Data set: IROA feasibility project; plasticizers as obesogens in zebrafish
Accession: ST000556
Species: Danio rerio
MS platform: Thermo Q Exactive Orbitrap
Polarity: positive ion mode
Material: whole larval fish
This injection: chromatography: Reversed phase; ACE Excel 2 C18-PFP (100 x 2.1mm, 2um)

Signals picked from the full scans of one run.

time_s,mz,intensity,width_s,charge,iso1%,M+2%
683,70.013,5.3e5,2,-,-,-
685,228.195,1.2e6,14,1,14,-
685,143.547,1.0e6,3,-,-,-
685,79.018,4.3e5,13,-,-,-
685,149.023,3.6e5,2,1,11,-
685,145.029,2.8e6,3,-,-,-
685,132.039,4.9e5,3,-,-,-
686,288.119,4.1e6,2,1,16,2
686,165.542,3.0e6,3,1,2,2
686,207.054,7.5e5,2,2,27,-
686,575.235,6.4e5,2,1,32,7
686,131.049,5.6e5,2,1,10,-
686,310.102,3.7e5,2,1,15,-
686,166.086,1.3e8,2,1,10,1
686,120.081,2.2e7,2,1,9,-
686,210.076,6.7e6,2,1,11,1
686,164.071,4.8e6,2,1,9,16
686,154.033,2.2e6,3,2,13,-
686,149.059,7.6e5,2,1,11,-
686,229.049,6.4e5,2,2,24,-
686,103.054,6.4e5,2,1,12,-
686,146.060,4.5e5,4,1,10,-
686,145.530,3.5e5,3,-,-,-
686,83.060,6.6e6,5,-,-,-
687,327.130,5.0e6,2,1,18,2
687,79.018,4.2e5,2,-,-,-
688,249.087,2.9e7,2,1,14,1
688,205.097,2.6e7,2,1,11,1
688,188.070,9.2e6,2,1,12,1
688,305.148,2.1e6,2,1,18,2
688,159.091,1.4e6,2,1,11,-
688,231.076,9.2e5,2,1,13,-
688,163.052,6.5e5,2,2,15,-
688,130.065,6.7e5,2,1,10,-
688,111.039,3.6e6,6,-,-,-
688,164.534,1.4e6,2,2,15,-
688,185.047,7.7e5,2,2,16,-
688,151.544,5.7e5,2,2,13,-
688,173.539,5.0e5,2,2,17,-
688,81.521,1.6e6,3,-,-,-
690,279.092,1.3e6,3,1,21,2
690,301.074,3.9e5,2,1,19,3
691,81.521,2.1e6,29,-,-,-
699,306.264,5.5e5,3,1,16,2
699,295.227,3.5e5,3,1,20,-
700,331.248,1.3e6,4,1,20,3
702,70.013,4.6e5,47,-,-,-
709,309.130,3.5e5,3,1,14,-
714,214.089,6.3e5,3,1,10,4
727,277.178,7.7e5,2,1,20,2
730,81.521,1.3e6,6,-,-,-
731,311.185,1.4e6,2,1,17,2
734,274.273,1.3e7,2,1,17,2
734,296.255,1.4e6,3,1,17,2
738,230.247,1.3e6,3,1,14,1
738,81.521,1.2e6,12,-,-,-
742,129.127,4.5e5,3,1,9,-
745,177.054,5.6e5,3,1,11,-
745,223.096,5.0e5,3,1,13,-
746,354.285,9.7e5,3,1,19,3
749,81.521,1.1e6,3,-,-,-
751,81.521,9.8e5,1,-,-,-
753,393.285,5.1e6,3,1,24,3
753,376.259,3.9e6,2,1,24,3
753,398.240,3.3e6,3,1,23,3
753,421.317,7.5e5,3,1,27,4
755,199.169,6.3e5,3,1,13,-
755,111.117,4.0e5,3,1,10,-
756,209.154,4.7e5,3,1,15,-
757,179.106,7.5e5,3,1,12,1
758,219.113,4.7e5,3,1,13,-
758,341.146,4.1e5,3,1,21,3
759,263.102,3.5e5,3,1,13,-
762,180.102,1.2e6,3,1,10,1
766,295.190,4.9e6,3,1,19,2
766,208.099,4.1e5,2,2,23,-
768,337.074,5.7e5,3,1,27,16
776,81.521,6.5e5,5,-,-,-
778,299.256,9.3e5,3,1,21,2
778,281.247,4.8e5,3,1,17,-
779,255.193,4.1e5,3,1,14,-
781,81.521,6.2e5,2,-,-,-
782,250.118,5.4e5,3,1,13,1
783,259.189,3.7e5,3,1,15,2
783,81.521,6.1e5,3,-,-,-
786,81.521,5.5e5,2,-,-,-
787,209.154,5.1e5,3,1,14,1
788,239.127,1.1e6,3,1,14,1
792,81.521,5.1e5,3,-,-,-
792,183.081,2.1e6,3,1,15,1
795,81.521,4.8e5,3,-,-,-
796,230.247,4.5e5,4,1,15,-
804,195.101,1.3e7,3,1,12,1
804,167.070,1.0e6,3,1,10,1
804,81.521,4.6e5,4,-,-,-
806,81.521,4.1e5,1,-,-,-
807,81.521,4.0e5,1,-,-,-
808,81.521,3.8e5,4,-,-,-
811,352.304,4.7e5,3,1,20,3
813,279.158,5.3e5,3,1,18,3
813,149.023,5.0e5,3,1,9,-
813,167.034,3.5e5,2,1,9,-
814,225.148,3.4e5,3,1,13,-
814,308.279,5.8e5,3,1,18,2
814,313.233,5.5e5,3,1,18,3
814,291.252,5.2e5,3,1,16,2
814,337.103,3.6e5,3,1,20,3
817,399.249,3.5e6,3,1,22,3
817,421.231,1.6e6,3,1,20,3
818,302.304,2.4e6,3,1,20,2
820,269.209,4.5e5,3,1,15,1
828,279.101,7.3e5,3,1,18,2
828,347.125,4.4e5,3,1,21,3
830,204.138,5.7e5,3,1,15,-
832,214.253,4.7e5,3,1,15,-
834,411.093,1.3e6,3,1,32,20
834,371.100,7.7e5,3,1,34,21
834,389.110,5.0e5,3,1,35,20
835,209.154,5.1e5,3,1,15,-
848,249.184,4.5e5,3,1,18,-
852,299.161,1.1e6,3,1,19,2
852,294.205,5.2e6,3,1,19,2
852,221.117,3.4e6,3,1,13,1
852,277.179,1.2e6,3,1,21,2
852,203.107,6.0e5,3,1,13,-
852,322.238,4.1e5,3,1,23,4
852,308.222,3.7e5,2,1,20,3
853,235.169,2.0e6,3,1,17,1
858,219.174,8.1e5,3,1,16,1
872,277.179,7.3e5,3,1,18,2
876,163.075,6.5e5,7,1,11,-
876,365.135,4.2e5,7,1,21,4
883,313.144,6.8e5,3,1,21,3
883,279.158,4.3e6,3,1,17,2
883,149.023,2.3e6,3,1,8,1
883,205.086,1.3e6,3,1,14,1
883,301.141,1.2e6,3,1,17,2
887,438.379,3.8e5,6,1,26,5
889,445.120,8.2e5,3,1,42,28
889,463.129,7.1e5,3,1,40,25
889,485.110,5.4e5,3,1,43,29
889,480.157,3.9e5,3,1,43,29
889,223.063,3.6e5,3,-,-,-
892,394.353,5.4e5,7,1,24,4
897,350.325,4.5e5,7,1,22,3
906,782.567,6.2e5,137,-,-,-
915,407.278,3.5e5,3,1,26,4
928,330.335,6.6e5,6,1,23,-
941,554.174,9.2e5,3,1,49,36
941,371.100,8.3e5,3,1,33,19
946,242.284,1.0e8,8,1,18,1
950,434.230,1.5e7,117,1,30,-
962,315.251,7.9e5,4,1,19,3
965,331.283,5.2e5,4,1,22,-
970,436.231,8.3e5,114,1,18,-
998,391.284,3.9e6,6,1,26,4
998,149.023,8.3e5,6,1,9,-
999,413.264,1.0e6,6,1,26,5
1002,628.195,6.7e5,3,1,58,46
1012,143.081,3.7e5,144,-,-,-
1015,105.042,3.6e5,23,-,-,-
1015,140.068,9.5e5,20,-,-,-
1016,247.166,1.1e6,96,1,12,-
1016,101.071,5.0e6,69,1,0,-
1017,144.982,4.9e5,41,-,-,-
1018,784.581,3.5e5,19,1,49,-
1018,338.342,5.8e5,5,1,24,3
1019,758.566,2.1e6,15,1,45,12
1019,780.553,4.1e5,13,1,46,-
1021,113.071,2.0e7,2,1,5,-
1021,83.060,9.6e6,5,1,5,-
1021,122.071,1.4e6,6,-,-,-
1021,148.087,7.9e5,5,-,-,-
1021,136.087,6.9e5,3,-,-,-
1021,100.039,4.5e5,7,1,7,-
1021,160.074,4.3e5,2,-,-,-
1021,124.087,6.7e6,3,1,6,-
1021,192.101,5.5e5,3,1,7,-
1021,109.076,5.2e5,5,1,9,6
1021,97.076,4.9e5,4,1,6,15
1021,141.085,3.7e5,3,-,-,-
1021,96.068,1.5e6,3,1,5,-
1021,98.071,9.4e5,4,-,-,-
1021,123.055,6.0e5,3,1,7,-
1022,99.055,1.4e7,4,1,5,-
1022,124.063,1.0e6,3,-,-,-
1022,72.044,4.0e5,4,-,-,-
1022,100.063,3.7e5,3,-,-,-
1022,163.097,1.5e6,8,1,7,-
1022,96.055,9.4e5,6,-,-,-
1022,197.103,8.9e5,5,1,9,-
1022,110.047,8.7e5,5,1,7,13
1022,151.074,8.6e5,4,-,-,-
1022,79.042,5.1e5,4,1,7,-
1022,126.078,5.0e5,6,1,9,-
1022,125.071,7.6e6,4,1,6,-
1022,95.060,2.3e6,5,1,5,2
1022,121.063,1.8e6,9,-,-,-
1022,105.045,1.1e6,6,1,8,-
1022,165.089,4.6e5,4,-,-,-
1022,109.063,3.6e5,5,-,-,-
1023,153.089,1.9e6,10,1,6,-
1023,138.066,1.1e6,6,1,6,-
1023,189.113,4.4e5,5,1,11,-
1023,166.097,1.1e6,112,-,-,-
1023,111.079,3.4e5,9,-,-,-
1023,107.060,2.2e7,7,-,-,-
1023,175.093,1.7e6,5,-,-,-
1023,106.052,4.9e5,5,-,-,-
1023,206.116,4.7e5,5,-,-,-
1023,149.094,1.2e6,7,-,-,-
1024,220.119,3.5e5,7,-,-,-
1024,111.055,6.4e5,7,-,-,-
1024,229.131,4.9e5,5,1,18,-
1024,109.071,3.0e6,7,1,3,-
1024,137.082,3.9e5,8,-,-,-
1024,81.045,2.6e7,10,-,-,-
1024,174.090,1.8e7,6,-,-,-
1024,180.096,9.0e5,8,-,-,-
1024,188.105,7.5e5,7,-,-,-
1024,168.096,7.1e5,6,1,3,-
1025,84.056,4.4e6,7,-,-,-
1025,126.066,3.3e6,8,1,6,-
1025,108.068,4.5e7,7,-,-,-
1025,133.063,1.3e7,7,1,8,-
1025,167.092,9.5e6,6,-,-,-
1025,147.079,2.3e6,8,1,6,-
1025,125.082,5.0e5,6,-,-,-
1025,179.093,9.5e6,9,-,-,-
1026,82.048,1.2e6,10,-,-,-
1026,190.108,5.4e5,6,-,-,-
1026,243.135,4.8e5,8,-,-,-
1026,79.029,1.2e6,3,-,-,-
1027,92.037,2.9e6,9,-,-,-
1027,98.047,3.7e6,7,1,4,-
1028,202.108,4.3e6,8,1,10,1
1028,112.063,2.9e6,11,-,-,-
1028,177.109,1.1e6,10,-,-,-
1028,108.056,4.6e5,6,1,5,-
1029,176.105,1.1e7,10,-,-,-
1029,82.053,2.2e6,16,1,5,-
1030,149.082,3.1e7,11,1,8,-
1030,134.071,1.3e6,7,-,-,-
1030,150.079,4.9e5,9,-,-,-
1030,162.085,2.8e6,10,-,-,-
1030,122.059,4.8e5,12,-,-,-
1031,123.079,2.1e7,15,1,7,-
1032,94.052,1.5e7,10,1,5,-
1032,91.029,3.7e5,8,-,-,-
1032,135.079,4.3e7,10,1,8,-
1032,161.081,3.3e7,10,-,-,-
1032,132.055,1.1e6,14,-,-,-
1032,162.079,4.8e5,10,1,7,-
1032,136.076,4.6e5,11,-,-,-
1036,110.071,4.2e5,16,1,7,-
